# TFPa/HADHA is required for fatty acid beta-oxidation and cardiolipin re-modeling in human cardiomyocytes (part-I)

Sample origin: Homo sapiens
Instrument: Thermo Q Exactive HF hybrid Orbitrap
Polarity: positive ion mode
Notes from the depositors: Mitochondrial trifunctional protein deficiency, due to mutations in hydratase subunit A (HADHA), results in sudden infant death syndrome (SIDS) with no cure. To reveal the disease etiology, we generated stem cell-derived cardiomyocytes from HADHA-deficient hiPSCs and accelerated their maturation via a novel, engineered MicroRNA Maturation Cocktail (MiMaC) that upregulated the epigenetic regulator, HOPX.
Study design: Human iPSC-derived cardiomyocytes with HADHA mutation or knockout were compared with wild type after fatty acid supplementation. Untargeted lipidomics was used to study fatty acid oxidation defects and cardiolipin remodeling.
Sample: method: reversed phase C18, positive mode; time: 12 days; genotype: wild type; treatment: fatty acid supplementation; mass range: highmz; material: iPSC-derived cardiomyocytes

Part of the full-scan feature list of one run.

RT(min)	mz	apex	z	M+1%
11.92	1290.033	1.6e5	-	-
11.92	1487.426	1.0e5	1	113
11.92	1464.348	8.5e4	1	121
11.92	1354.149	4.5e4	-	-
11.92	1459.396	3.8e4	1	110
11.92	1286.006	3.5e4	-	-
11.93	1291.036	5.4e4	-	-
11.93	1287.012	4.6e4	-	-
11.93	1353.143	4.1e4	-	-
11.93	1466.363	1.7e5	1	93
11.94	1461.408	7.2e4	1	86
11.94	1438.332	3.5e4	1	107
11.94	1440.347	6.9e4	1	84
11.95	1539.240	4.3e4	1	109
11.97	1489.224	2.4e5	1	106
11.97	1463.208	2.2e5	1	102
11.97	1515.239	1.2e5	1	113
11.97	1468.162	8.9e4	1	111
11.97	1494.174	8.2e4	1	116
11.97	1559.303	4.1e4	1	105
11.97	1533.287	4.0e4	1	110
11.97	1520.187	3.8e4	1	140
11.97	1279.040	3.8e4	1	104
11.99	1245.978	1.8e5	1	91
11.99	1311.103	1.1e5	1	97
11.99	1325.118	4.1e4	1	106
12.03	1252.047	3.7e4	1	53
12.05	1365.147	3.5e5	1	105
12.05	1264.028	1.6e5	1	110
12.05	1308.064	1.3e5	1	116
12.05	1337.118	8.3e4	1	92
12.05	1323.087	7.6e4	1	81
12.05	1301.983	5.0e4	1	88
12.05	1224.930	4.2e4	1	96
12.05	1201.085	6.1e4	1	44
12.05	1322.081	3.5e4	-	-
12.06	1517.252	8.0e4	1	111
12.06	1415.307	3.6e4	1	132
12.06	1282.192	3.6e4	1	45
12.06	1491.237	8.4e4	1	107
12.06	1522.195	3.8e4	1	94
12.07	1249.108	3.8e4	1	85
12.08	1223.091	6.1e4	1	91
12.13	1261.175	1.5e5	1	91
12.13	1251.121	6.9e4	1	93
12.13	1277.171	4.7e4	1	110
12.14	1225.106	1.0e5	1	75
12.15	1290.197	5.2e4	1	128
12.15	1384.060	5.1e4	1	94
12.15	1415.218	4.7e4	1	114
12.15	1234.149	3.7e4	-	-
12.15	1326.102	1.8e5	1	100
12.15	1246.163	1.4e5	1	95
12.15	1284.116	7.0e4	1	98
12.15	1333.268	6.6e4	1	114
12.15	1347.286	5.6e4	1	113
12.15	1349.127	3.8e4	1	84
12.15	1442.019	3.7e4	1	106
12.15	1205.140	8.0e4	1	87
12.15	1319.254	3.6e4	1	97
12.16	1201.104	6.2e4	1	98
12.16	1245.163	4.6e4	-	-
12.18	1220.157	8.2e4	-	-
12.19	1219.154	1.0e5	-	-
12.19	1227.119	7.4e4	1	85
12.19	1253.137	6.6e4	1	81
12.19	1335.191	3.8e4	-	-
12.20	1345.229	1.9e5	1	109
12.20	1221.162	4.4e4	1	56
12.21	1234.168	9.8e4	-	-
12.21	1341.015	4.2e4	-	-
12.22	1332.102	5.5e4	3	206
12.22	1537.917	3.7e4	2	104
12.22	1333.103	3.7e4	3	177
12.22	1568.036	3.7e4	1	102
12.22	1314.224	3.5e5	1	103
12.22	1402.330	1.6e5	1	52
12.22	1512.079	1.5e5	1	77
12.22	1452.120	1.3e5	1	113
12.22	1352.177	1.3e5	1	109
12.22	1233.167	1.3e5	-	-
12.22	1415.342	1.2e5	1	106
12.22	1359.270	1.1e5	1	78
12.22	1421.178	9.8e4	1	93
12.22	1332.404	9.8e4	1	37
12.22	1510.077	9.5e4	1	107
12.22	1203.118	8.2e4	1	71
12.22	1261.174	8.2e4	-	-
12.22	1358.262	7.5e4	-	-
12.22	1570.036	7.1e4	1	75
12.22	1387.314	6.9e4	1	125
12.22	1229.136	5.5e4	1	96
12.22	1339.012	5.3e4	1	118
12.22	1235.175	5.2e4	1	46
12.22	1332.497	4.4e4	1	54
12.22	1628.001	4.4e4	1	85
12.22	1332.011	4.0e4	1	52
12.22	1318.259	3.9e4	-	-
12.22	1405.197	3.6e4	-	-
12.23	1247.183	1.6e5	1	95
12.23	1275.091	7.5e4	-	-
12.23	1479.141	6.8e4	1	120
12.23	1347.129	5.6e4	-	-
12.23	1505.267	5.4e4	1	55
12.23	1373.290	4.9e4	1	106
12.23	1255.145	4.1e4	1	86
12.23	1390.181	9.8e4	-	-
12.23	1720.367	3.7e4	1	146
12.25	1261.198	9.2e4	1	101
12.25	1305.195	3.8e4	1	110
12.26	1397.299	3.3e5	1	107
12.26	1413.293	1.4e5	1	115
12.26	1503.265	4.6e4	1	136
12.26	1275.213	1.1e5	1	76
12.26	1420.243	1.0e5	1	98
12.26	1399.515	1.0e5	1	111
12.26	1483.407	9.0e4	1	122
12.26	1391.182	7.4e4	1	52
12.26	1578.143	6.5e4	-	-
12.26	1489.247	6.0e4	-	-
12.26	1461.216	5.3e4	-	-
12.26	1348.132	5.2e4	-	-
12.26	1455.372	5.0e4	1	109
12.26	1429.344	4.1e4	1	41
12.26	1277.095	4.1e4	1	57
12.26	1399.575	3.8e4	-	-
12.26	1441.358	3.6e4	1	118
12.26	1383.291	2.1e5	-	-
12.26	1580.142	9.3e4	1	90
12.26	1520.184	8.7e4	1	131
12.26	1426.324	4.6e4	-	-
12.26	1547.200	3.8e4	1	85
12.26	1640.104	3.8e4	-	-
12.27	1427.328	8.0e4	1	81
12.27	1382.286	2.0e5	-	-
12.27	1329.234	1.6e5	1	112
12.27	1384.295	1.2e5	1	41
12.27	1490.247	7.7e4	1	51
12.27	1579.147	7.6e4	-	-
12.27	1399.110	7.5e4	1	107
12.27	1276.093	7.2e4	-	-
12.27	1485.413	6.2e4	-	-
12.27	1638.104	5.4e4	1	78
12.27	1549.207	3.7e4	1	55
12.27	1457.381	3.7e4	-	-
12.27	1846.660	3.5e4	1	58
12.28	1289.229	6.1e4	1	96
12.30	1303.247	4.6e4	1	87
12.30	1465.361	5.9e4	1	116
12.30	1373.259	8.5e4	1	104
12.31	1227.064	3.6e4	1	91
12.31	1472.323	2.2e5	1	118
12.31	1468.545	4.5e4	-	-
12.31	1530.290	9.0e4	1	120
12.31	1317.263	4.7e4	1	85
12.31	1450.351	4.4e4	1	102
12.32	1219.153	5.6e4	1	87
12.33	1397.299	8.2e4	1	109
12.33	1389.179	9.1e4	-	-
12.33	1225.837	4.7e4	1	71
12.33	1411.214	4.1e4	1	102
12.33	1332.279	3.5e4	1	49
12.34	1328.114	1.4e5	1	93
12.34	1440.240	8.8e4	1	95
12.34	1223.837	3.7e4	1	82
12.35	1441.327	3.7e4	1	123
12.37	1260.090	7.6e4	1	85
12.39	1603.503	5.3e4	1	127
12.42	1373.212	3.9e4	1	113
12.48	1617.482	3.7e4	1	127
12.49	1593.482	6.3e4	1	130
12.49	1527.434	4.9e4	1	120
12.51	1358.270	3.6e4	1	99
12.53	1595.497	1.1e5	1	134
12.53	1569.482	7.2e4	1	120
12.56	1663.559	4.8e4	1	129
12.56	1598.513	4.2e4	1	57
12.57	1637.544	3.6e4	1	131
12.58	1501.347	1.1e5	1	117
12.59	1506.301	4.7e4	1	115
